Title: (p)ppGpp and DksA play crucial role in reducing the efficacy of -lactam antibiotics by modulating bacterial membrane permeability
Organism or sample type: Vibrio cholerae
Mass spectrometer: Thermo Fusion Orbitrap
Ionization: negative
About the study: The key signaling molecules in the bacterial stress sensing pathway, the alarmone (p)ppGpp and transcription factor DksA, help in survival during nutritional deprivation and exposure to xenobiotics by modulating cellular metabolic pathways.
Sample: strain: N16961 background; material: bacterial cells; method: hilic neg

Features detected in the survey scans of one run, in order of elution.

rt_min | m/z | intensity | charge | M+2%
6.08 | 201.9814 | 1.6e4 | - | -
6.08 | 276.0728 | 1.5e4 | - | -
6.08 | 215.1037 | 1.4e4 | - | -
6.08 | 139.0399 | 1.4e4 | - | -
6.08 | 588.0755 | 1.4e4 | - | -
6.08 | 287.1364 | 1.3e4 | - | -
6.08 | 374.1573 | 1.2e4 | - | -
6.08 | 129.0323 | 1.1e4 | - | -
6.08 | 337.0632 | 1.0e4 | - | -
6.08 | 206.0670 | 1.0e4 | - | -
6.08 | 304.0610 | 8.8e3 | - | -
6.08 | 104.0601 | 8.6e3 | - | -
6.08 | 295.9945 | 7.6e3 | - | -
6.08 | 185.0931 | 6.8e3 | - | -
6.11 | 260.0890 | 5.3e4 | - | -
6.11 | 205.0354 | 4.8e4 | - | -
6.11 | 231.0988 | 3.3e4 | - | -
6.11 | 123.9020 | 3.2e4 | - | -
6.11 | 457.5621 | 2.6e4 | - | -
6.11 | 145.0141 | 1.9e4 | - | -
6.11 | 398.5454 | 1.6e4 | - | -
6.11 | 125.9001 | 1.5e4 | - | -
6.11 | 208.0017 | 1.5e4 | - | -
6.11 | 192.9907 | 1.4e4 | - | -
6.11 | 317.0395 | 1.4e4 | - | -
6.11 | 541.0250 | 1.1e4 | - | -
6.11 | 98.9557 | 1.1e4 | - | -
6.11 | 404.1053 | 9.9e3 | - | -
6.11 | 445.1949 | 8.6e3 | - | -
6.11 | 169.8770 | 8.4e3 | - | -
6.11 | 99.0085 | 8.3e3 | - | -
6.11 | 144.0664 | 6.5e3 | - | -
6.11 | 246.0212 | 6.2e3 | - | -
6.14 | 354.0000 | 5.6e4 | - | -
6.14 | 354.0614 | 5.4e4 | - | -
6.14 | 806.3431 | 5.1e4 | - | -
6.14 | 376.0654 | 5.0e4 | - | -
6.14 | 356.0158 | 4.8e4 | - | -
6.14 | 160.0614 | 4.0e4 | - | -
6.14 | 475.1307 | 4.0e4 | - | -
6.14 | 274.1047 | 3.8e4 | - | -
6.14 | 414.0212 | 3.7e4 | - | -
6.14 | 330.0611 | 3.6e4 | - | -
6.14 | 417.0920 | 3.4e4 | - | -
6.14 | 156.0665 | 2.8e4 | - | -
6.14 | 110.9851 | 2.7e4 | - | -
6.14 | 620.0540 | 2.3e4 | - | -
6.14 | 272.0543 | 2.2e4 | - | -
6.14 | 493.1092 | 1.7e4 | - | -
6.14 | 196.9761 | 1.7e4 | - | -
6.14 | 246.0175 | 1.6e4 | - | -
6.14 | 539.0095 | 1.3e4 | - | -
6.14 | 185.0568 | 1.3e4 | - | -
6.14 | 477.1134 | 1.2e4 | - | -
6.14 | 125.8990 | 9.9e3 | - | -
6.14 | 256.0230 | 9.8e3 | - | -
6.14 | 321.0877 | 7.7e3 | - | -
6.17 | 571.1284 | 5.8e4 | - | -
6.17 | 405.0917 | 5.7e4 | - | -
6.17 | 304.1152 | 5.4e4 | - | -
6.17 | 618.0860 | 5.0e4 | - | -
6.17 | 387.1146 | 3.9e4 | - | -
6.17 | 728.2294 | 3.5e4 | - | -
6.17 | 379.0830 | 2.8e4 | - | -
6.17 | 215.0674 | 2.2e4 | - | -
6.17 | 398.0534 | 1.9e4 | - | -
6.17 | 516.0541 | 1.8e4 | - | -
6.17 | 326.9799 | 1.5e4 | - | -
6.17 | 268.9741 | 1.4e4 | - | -
6.17 | 266.9586 | 1.2e4 | - | -
6.17 | 485.0582 | 1.0e4 | - | -
6.17 | 451.9769 | 7.2e3 | - | -
6.17 | 404.1313 | 5.6e3 | - | -
6.20 | 614.6416 | 5.6e4 | 2 | -
6.20 | 493.0268 | 4.2e4 | - | -
6.20 | 470.0472 | 4.1e4 | - | -
6.20 | 363.0336 | 4.1e4 | - | -
6.20 | 363.6109 | 3.6e4 | - | -
6.20 | 495.0425 | 3.2e4 | - | -
6.20 | 442.0526 | 3.2e4 | - | -
6.20 | 463.0972 | 3.1e4 | - | -
6.20 | 589.1580 | 3.0e4 | - | -
6.20 | 338.0666 | 2.9e4 | - | -
6.20 | 603.6610 | 2.8e4 | 2 | -
6.20 | 553.0481 | 2.8e4 | - | -
6.20 | 271.0340 | 2.4e4 | - | -
6.20 | 329.0305 | 1.8e4 | - | -
6.20 | 687.1078 | 1.7e4 | - | -
6.20 | 287.0176 | 1.7e4 | - | -
6.20 | 447.1024 | 1.5e4 | - | -
6.20 | 378.9605 | 1.5e4 | - | -
6.20 | 313.0445 | 1.4e4 | - | -
6.20 | 394.0659 | 1.3e4 | - | -
6.20 | 664.2685 | 1.2e4 | - | -
6.20 | 347.0531 | 1.1e4 | - | -
6.20 | 261.0019 | 1.1e4 | - | -
6.20 | 258.9861 | 1.0e4 | - | -
6.20 | 497.0915 | 9.5e3 | - | -
6.20 | 389.0606 | 6.7e3 | - | -
6.23 | 530.0684 | 3.6e4 | - | -
6.23 | 472.0630 | 3.4e4 | - | -
6.23 | 482.1024 | 3.2e4 | - | -
6.23 | 302.9447 | 2.6e4 | - | -
6.23 | 318.5119 | 2.5e4 | - | -
6.23 | 244.9391 | 2.1e4 | - | -
6.23 | 438.9817 | 2.1e4 | - | -
6.23 | 436.9661 | 1.8e4 | - | -
6.23 | 334.1257 | 1.4e4 | - | -
6.23 | 171.0774 | 1.2e4 | - | -
6.23 | 283.1051 | 1.2e4 | - | -
6.23 | 243.0277 | 1.2e4 | - | -
6.23 | 130.0509 | 9.8e3 | - | -
6.23 | 312.9735 | 8.2e3 | - | -
6.23 | 638.0310 | 7.8e3 | - | -
6.23 | 220.9711 | 6.7e3 | - | -
6.23 | 273.1206 | 6.0e3 | - | -
6.26 | 306.0498 | 2.3e4 | - | -
6.26 | 604.0704 | 1.9e4 | - | -
6.26 | 229.0831 | 1.4e4 | - | -
6.26 | 330.6048 | 1.2e4 | - | -
6.26 | 230.5298 | 9.8e3 | - | -
6.26 | 372.6160 | 9.7e3 | - | -
6.26 | 226.0123 | 8.2e3 | - | -
6.28 | 431.0363 | 6.1e4 | - | -
6.28 | 368.9995 | 4.0e4 | - | -
6.28 | 308.9784 | 3.9e4 | - | -
6.28 | 88.9878 | 2.9e4 | - | -
6.28 | 358.0547 | 2.9e4 | - | -
6.28 | 243.0390 | 2.8e4 | - | -
6.28 | 127.0512 | 2.8e4 | - | -
6.28 | 268.9162 | 2.6e4 | - | -
6.28 | 288.9969 | 2.4e4 | - | -
6.28 | 444.0327 | 2.3e4 | - | -
6.28 | 310.9940 | 2.2e4 | - | -
6.28 | 270.9319 | 2.2e4 | - | -
6.28 | 332.9553 | 2.0e4 | - | -
6.28 | 456.0317 | 2.0e4 | - | -
6.28 | 560.0792 | 2.0e4 | - | -
6.28 | 393.0442 | 1.9e4 | - | -
6.28 | 328.9374 | 1.7e4 | - | -
6.28 | 306.9394 | 1.4e4 | - | -
6.28 | 320.1102 | 1.4e4 | - | -
6.28 | 404.9162 | 1.4e4 | - | -
6.28 | 526.9977 | 1.2e4 | - | -
6.28 | 273.0019 | 9.9e3 | - | -
6.28 | 402.9006 | 9.4e3 | - | -
6.28 | 432.9113 | 6.2e3 | - | -
6.31 | 398.0261 | 6.0e4 | - | -
6.31 | 364.9447 | 4.7e4 | - | -
6.31 | 564.7893 | 4.6e4 | - | -
6.31 | 420.0217 | 4.6e4 | - | -
6.31 | 424.9659 | 3.8e4 | - | -
6.31 | 310.9577 | 3.4e4 | - | -
6.31 | 421.0058 | 3.2e4 | - | -
6.31 | 662.7665 | 3.1e4 | - | -
6.31 | 296.9785 | 2.8e4 | - | -
6.31 | 628.8655 | 2.4e4 | - | -
6.31 | 530.8883 | 2.0e4 | - | -
6.31 | 462.9218 | 2.0e4 | - | -
6.31 | 366.9602 | 1.9e4 | - | -
6.31 | 354.9839 | 1.9e4 | - | -
6.31 | 358.9478 | 1.8e4 | - | -
6.31 | 254.9005 | 1.7e4 | - | -
6.31 | 445.0160 | 1.7e4 | - | -
6.31 | 136.9644 | 1.6e4 | - | -
6.31 | 166.9751 | 1.5e4 | - | -
6.31 | 230.9912 | 1.4e4 | - | -
6.31 | 476.9583 | 1.4e4 | - | -
6.31 | 426.0224 | 1.2e4 | - | -
6.31 | 169.8768 | 1.1e4 | - | -
6.31 | 522.9428 | 1.1e4 | - | -
6.31 | 426.0574 | 1.0e4 | - | -
6.31 | 402.9951 | 9.1e3 | - | -
6.31 | 575.0189 | 7.9e3 | - | -
6.31 | 223.0014 | 5.3e3 | - | -
6.34 | 590.9093 | 6.0e4 | - | -
6.34 | 537.0631 | 4.7e4 | - | -
6.34 | 526.8333 | 3.8e4 | - | -
6.34 | 113.0355 | 3.3e4 | - | -
6.34 | 187.1088 | 3.2e4 | - | -
6.34 | 174.9469 | 3.1e4 | - | -
6.34 | 216.9285 | 2.9e4 | - | -
6.34 | 726.8425 | 2.7e4 | - | -
6.34 | 688.8863 | 2.5e4 | - | -
6.34 | 554.3072 | 2.3e4 | 2 | -
6.34 | 179.0560 | 2.2e4 | - | -
6.34 | 196.9508 | 2.2e4 | - | -
6.34 | 184.9856 | 2.1e4 | - | -
6.34 | 549.0631 | 1.9e4 | - | -
6.34 | 601.1392 | 1.9e4 | - | -
6.34 | 114.0195 | 1.7e4 | - | -
6.34 | 552.9534 | 1.6e4 | - | -
6.34 | 158.9253 | 1.6e4 | - | -
6.34 | 378.9815 | 1.5e4 | - | -
6.34 | 221.0667 | 1.5e4 | - | -
6.34 | 266.0705 | 1.3e4 | - | -
6.34 | 557.0083 | 1.2e4 | - | -
6.34 | 654.9853 | 1.2e4 | - | -
6.34 | 242.9912 | 1.0e4 | - | -
6.34 | 341.0256 | 9.5e3 | - | -
